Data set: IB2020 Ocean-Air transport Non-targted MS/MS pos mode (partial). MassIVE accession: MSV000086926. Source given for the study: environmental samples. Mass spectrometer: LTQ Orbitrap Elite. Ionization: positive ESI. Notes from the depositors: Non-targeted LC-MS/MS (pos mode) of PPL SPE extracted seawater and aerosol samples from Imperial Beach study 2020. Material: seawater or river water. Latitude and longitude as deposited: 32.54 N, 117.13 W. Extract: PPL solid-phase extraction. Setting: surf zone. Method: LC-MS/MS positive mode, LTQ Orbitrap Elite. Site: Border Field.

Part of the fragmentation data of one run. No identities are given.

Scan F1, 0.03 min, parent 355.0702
S (> 50 %): m/z 355.0688; 285.0083; 91.0568
M (15–50 %): m/z 303.0186; 286.9876; 268.9778
W (≤ 15 %): m/z 304.9961; 252.0269; 234.0443; 143.0686; 114.0723; 109.0666; 98.0717; 86.0058; 73.0462

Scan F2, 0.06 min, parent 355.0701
S (> 50 %): m/z 355.0685; 285.0085; 91.0568
M (15–50 %): m/z 303.0191; 286.9878; 268.9777
W (≤ 15 %): m/z 339.0389; 304.9994; 266.9994; 178.1632; 114.0728; 109.0680; 93.0368; 90.9858; 73.0472

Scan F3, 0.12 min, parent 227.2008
S (> 50 %): m/z 227.1999
W (≤ 15 %): m/z 209.1638; 207.7788; 199.1112; 185.0262; 171.1155; 158.8593; 130.8899; 114.0914; 100.1116; 89.9997; 75.9512; 62.9140; 59.0698; 57.0702; 53.9841

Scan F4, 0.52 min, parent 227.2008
S (> 50 %): m/z 227.1993
W (≤ 15 %): m/z 212.0876; 209.1644; 206.8600; 199.1098; 197.8235; 185.8561; 184.9573; 167.0690; 112.9166; 100.1115; 81.9276; 81.9238; 64.0816

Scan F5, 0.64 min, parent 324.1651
S (> 50 %): m/z 292.1384; 130.0858
M (15–50 %): m/z 306.1544; 274.1278; 160.0963
W (≤ 15 %): m/z 307.1249; 288.1450; 260.1116; 256.1176; 248.1847; 248.1500; 242.1013; 204.1221; 192.1221; 190.1069; 178.1074; 172.0961; 148.0962; 146.0806; 144.1016; 142.0862; 131.0698; 118.0860; 116.0703; 98.0595; 88.0754; 87.0436; 74.0598

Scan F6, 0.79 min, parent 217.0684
S (> 50 %): m/z 217.0683
W (≤ 15 %): m/z 199.1112; 199.0756; 189.1265; 189.0906; 175.1118; 175.0758; 171.1159; 171.0811; 161.0962; 157.1008; 155.0705; 145.1008; 143.0862; 131.0859

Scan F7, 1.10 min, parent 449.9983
S (> 50 %): m/z 265.0393; 221.0497
M (15–50 %): m/z 449.9964; 59.0600
W (≤ 15 %): m/z 432.1364; 432.0932; 264.0317; 220.0417; 193.0542; 188.0703

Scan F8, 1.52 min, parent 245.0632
S (> 50 %): m/z 245.0625
W (≤ 15 %): m/z 227.1042; 217.0986; 199.1118; 199.0747; 187.0567; 170.0812; 146.0808; 126.0114

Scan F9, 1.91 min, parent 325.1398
S (> 50 %): m/z 325.1402
M (15–50 %): m/z 307.1275
W (≤ 15 %): m/z 308.1138; 307.1666; 307.0931; 297.1099; 293.1122; 293.0786; 290.1025; 289.1180; 289.0838; 281.1510; 281.1136; 281.0573; 280.1164; 279.1331; 279.0998; 275.1019; 265.1172; 265.0833; 264.1235; 263.1377; 262.1057; 261.1221; 251.1031; 248.0915; 247.1066; 237.1093

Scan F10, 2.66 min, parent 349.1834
S (> 50 %): m/z 349.1795
M (15–50 %): m/z 331.1284
W (≤ 15 %): m/z 332.1141; 331.1646; 331.0912; 321.1441; 321.1076; 317.1488; 317.1133; 313.1167; 306.1451; 305.1491; 305.1128; 304.1135; 303.1336; 303.0962; 299.1027; 291.0737; 290.1100; 289.1172; 289.0822; 287.1389; 287.1020; 286.1078; 285.1151; 285.0815; 275.1015; 271.1066

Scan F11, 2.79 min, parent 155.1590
S (> 50 %): m/z 155.1585; 121.0975
M (15–50 %): m/z 92.0600; 91.0537
W (≤ 15 %): m/z 137.0596; 109.0642; 95.0485; 93.0662

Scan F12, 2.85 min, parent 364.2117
S (> 50 %): m/z 364.2107
W (≤ 15 %): m/z 347.1622; 347.1223; 346.2024; 346.1322; 332.1847; 305.1130
